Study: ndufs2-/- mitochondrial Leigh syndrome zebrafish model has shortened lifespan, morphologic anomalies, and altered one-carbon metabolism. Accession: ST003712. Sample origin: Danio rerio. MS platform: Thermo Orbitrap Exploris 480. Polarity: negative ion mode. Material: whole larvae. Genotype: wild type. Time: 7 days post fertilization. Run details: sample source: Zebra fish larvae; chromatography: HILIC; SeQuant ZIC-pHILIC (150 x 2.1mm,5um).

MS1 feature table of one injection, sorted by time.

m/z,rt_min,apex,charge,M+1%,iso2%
143.108,3.57,1.1e5,-,-,-
124.002,3.59,8.0e5,-,-,-
92.928,3.59,5.8e5,-,-,-
305.216,3.59,2.9e5,-,-,-
112.016,3.59,2.1e5,-,-,-
125.025,3.59,2.0e5,-,-,-
252.074,3.59,1.9e5,-,-,-
158.083,3.59,1.8e5,-,-,-
184.938,3.59,1.8e5,-,-,-
110.025,3.59,1.6e5,-,-,-
211.098,3.59,1.5e5,-,-,-
183.977,3.59,1.4e5,-,-,-
117.929,3.59,1.4e5,-,-,-
888.593,3.59,1.3e5,-,-,-
410.240,3.59,1.3e5,-,-,-
151.062,3.59,1.0e5,-,-,-
311.169,3.62,2.0e6,-,-,-
273.054,3.62,1.1e6,-,-,-
430.010,3.62,1.1e6,1,10,-
546.282,3.62,1.0e6,-,-,-
300.992,3.62,9.2e5,-,-,-
154.948,3.62,8.5e5,-,-,-
192.998,3.62,7.5e5,-,-,-
297.154,3.62,7.2e5,1,22,-
246.058,3.62,5.3e5,-,-,-
339.098,3.62,5.0e5,-,-,-
236.097,3.62,5.0e5,-,-,-
207.951,3.62,3.9e5,-,-,-
291.201,3.62,3.6e5,-,-,-
232.980,3.62,3.0e5,-,-,-
293.180,3.62,2.8e5,-,-,-
294.180,3.62,2.5e5,-,-,-
138.988,3.62,2.3e5,-,-,-
496.869,3.62,2.0e5,-,-,-
208.935,3.62,2.0e5,-,-,-
460.911,3.62,2.0e5,-,-,-
256.989,3.62,1.9e5,-,-,-
213.016,3.62,1.8e5,-,-,-
208.972,3.62,1.8e5,-,-,-
313.999,3.62,1.8e5,-,-,-
267.144,3.62,1.7e5,-,-,-
283.269,3.62,1.6e5,-,-,-
340.204,3.62,1.6e5,-,-,-
203.033,3.62,1.6e5,-,-,-
192.034,3.62,1.6e5,-,-,-
382.995,3.62,1.6e5,-,-,-
239.141,3.62,1.5e5,-,-,-
542.849,3.62,1.5e5,-,-,-
224.166,3.62,1.3e5,-,-,-
540.852,3.62,1.3e5,-,-,-
310.175,3.62,1.3e5,-,-,-
462.908,3.62,1.2e5,-,-,-
193.001,3.62,1.2e5,-,-,-
530.830,3.62,1.1e5,-,-,-
196.026,3.62,1.1e5,-,-,-
248.582,3.64,4.3e5,-,-,-
445.984,3.64,4.2e5,-,-,-
116.973,3.64,4.0e5,-,-,-
229.039,3.64,3.6e5,-,-,-
185.028,3.64,1.9e5,-,-,-
458.914,3.64,1.8e5,-,-,-
248.055,3.64,1.6e5,-,-,-
308.187,3.64,1.6e5,-,-,-
398.969,3.64,1.4e5,-,-,-
152.011,3.64,1.3e5,-,-,-
209.948,3.64,1.2e5,-,-,-
129.014,3.66,1.7e6,-,-,-
159.103,3.66,5.3e5,-,-,-
231.996,3.66,4.6e5,-,-,-
208.073,3.66,3.8e5,-,-,-
241.073,3.66,3.0e5,-,-,-
508.888,3.66,1.7e5,-,-,-
255.088,3.66,1.7e5,-,-,-
748.502,3.66,1.5e5,-,-,-
113.061,3.66,1.2e5,-,-,-
157.051,3.69,8.5e5,-,-,-
138.020,3.69,2.3e5,-,-,-
280.014,3.69,2.2e5,-,-,-
292.017,3.69,1.7e5,-,-,-
211.993,3.69,1.4e5,-,-,-
367.179,3.69,1.2e5,-,-,-
200.130,3.69,1.2e5,-,-,-
129.007,3.71,5.8e5,-,-,-
237.125,3.71,2.9e5,-,-,-
137.036,3.71,2.5e5,-,-,-
494.872,3.71,2.4e5,-,-,-
675.300,3.71,2.2e5,-,-,-
110.899,3.71,1.7e5,-,-,-
330.920,3.71,1.5e5,-,-,-
160.936,3.71,1.5e5,-,-,-
87.045,3.71,1.5e5,-,-,-
332.940,3.71,1.2e5,-,-,-
103.040,3.71,1.1e5,-,-,-
276.932,3.71,1.0e5,-,-,-
210.983,3.73,3.1e5,-,-,-
336.969,3.73,3.1e5,-,-,-
193.087,3.73,1.9e5,-,-,-
155.072,3.73,1.7e5,-,-,-
250.097,3.73,1.2e5,-,-,-
604.241,3.73,1.1e5,-,-,-
376.987,3.73,1.0e5,-,-,-
248.081,3.76,1.8e6,-,-,-
293.177,3.76,1.2e6,-,-,-
514.285,3.76,1.1e6,-,-,-
165.020,3.76,9.9e5,-,-,-
246.008,3.76,9.5e5,1,12,-
223.002,3.76,3.5e5,-,-,-
212.988,3.76,3.2e5,-,-,-
242.177,3.76,2.6e5,-,-,-
215.050,3.76,2.3e5,-,-,-
198.955,3.76,2.2e5,-,-,-
187.048,3.76,1.3e5,-,-,-
194.906,3.76,1.2e5,-,-,-
297.281,3.76,1.0e5,-,-,-
203.093,3.76,1.0e5,-,-,-
713.256,3.76,1.0e5,-,-,-
294.984,3.78,1.3e6,-,-,-
201.943,3.78,4.4e5,-,-,-
232.925,3.78,3.0e5,-,-,-
352.943,3.78,1.9e5,-,-,-
235.997,3.78,1.7e5,-,-,-
99.957,3.78,1.6e5,-,-,-
154.088,3.78,1.5e5,-,-,-
361.013,3.78,1.4e5,-,-,-
174.965,3.78,1.1e5,-,-,-
253.075,3.78,1.1e5,-,-,-
210.014,3.81,1.2e6,-,-,-
119.976,3.81,1.0e6,-,-,-
316.966,3.81,5.9e5,-,-,-
187.966,3.81,5.5e5,-,-,-
309.172,3.81,4.9e5,-,-,-
247.970,3.81,3.4e5,-,-,-
187.025,3.81,2.0e5,-,-,-
213.186,3.81,1.5e5,-,-,-
164.987,3.81,1.3e5,-,-,-
132.955,3.81,1.2e5,-,-,-
226.777,3.81,1.1e5,-,-,-
228.962,3.81,1.0e5,-,-,-
289.955,3.81,1.0e5,-,-,-
220.048,3.83,1.5e6,1,9,-
185.969,3.83,1.4e6,-,-,-
94.925,3.83,4.2e5,-,-,-
226.997,3.83,2.7e5,-,-,-
249.971,3.83,2.4e5,-,-,-
314.209,3.83,1.7e5,-,-,-
348.160,3.83,1.3e5,-,-,-
596.301,3.83,1.2e5,-,-,-
190.055,3.85,4.8e5,-,-,-
225.988,3.85,2.1e5,-,-,-
329.973,3.85,1.3e5,-,-,-
121.944,3.85,1.2e5,-,-,-
224.999,3.85,1.1e5,-,-,-
208.986,3.88,8.7e5,-,-,-
252.573,3.88,4.0e5,-,-,-
247.113,3.88,3.2e5,-,-,-
515.289,3.88,2.9e5,-,-,-
286.178,3.88,2.6e5,-,-,-
221.155,3.88,2.1e5,-,-,-
332.166,3.88,1.8e5,-,-,-
203.940,3.88,1.7e5,-,-,-
371.231,3.88,1.6e5,-,-,-
201.005,3.88,1.5e5,-,-,-
364.188,3.88,1.4e5,-,-,-
230.013,3.88,1.4e5,-,-,-
151.040,3.88,1.3e5,-,-,-
456.898,3.88,1.2e5,-,-,-
498.327,3.88,1.1e5,-,-,-
273.110,3.88,1.0e5,-,-,-
300.194,3.90,4.0e5,-,-,-
215.141,3.90,2.1e5,-,-,-
132.947,3.90,1.4e5,-,-,-
334.178,3.90,1.4e5,-,-,-
305.928,3.90,1.3e5,-,-,-
219.052,3.90,1.3e5,-,-,-
225.922,3.90,1.0e5,-,-,-
281.061,3.93,2.8e5,-,-,-
108.902,3.93,2.5e5,-,-,-
819.597,3.93,1.3e5,-,-,-
101.025,3.95,1.2e6,-,-,-
183.007,3.95,1.3e5,-,-,-
458.895,3.95,1.1e5,-,-,-
254.008,4.07,1.3e5,-,-,-
95.014,4.07,1.2e5,-,-,-
484.955,4.07,1.0e5,-,-,-
118.970,4.12,1.6e5,-,-,-
183.007,4.12,1.1e5,-,-,-
119.947,4.14,3.3e5,-,-,-
257.240,4.14,1.9e5,-,-,-
134.895,4.14,1.5e5,-,-,-
85.005,4.16,1.7e6,-,-,-
255.235,4.19,2.1e5,-,-,-
146.966,4.21,4.1e5,-,-,-
248.978,4.21,1.5e5,-,-,-
133.992,4.24,2.0e6,1,4,5
204.053,4.24,1.5e5,-,-,-
133.051,4.24,1.4e5,-,-,-
255.237,4.24,1.1e5,-,-,-
80.965,4.24,1.0e5,-,-,-
134.048,4.26,7.4e5,-,-,-
263.016,4.26,1.1e5,-,-,-
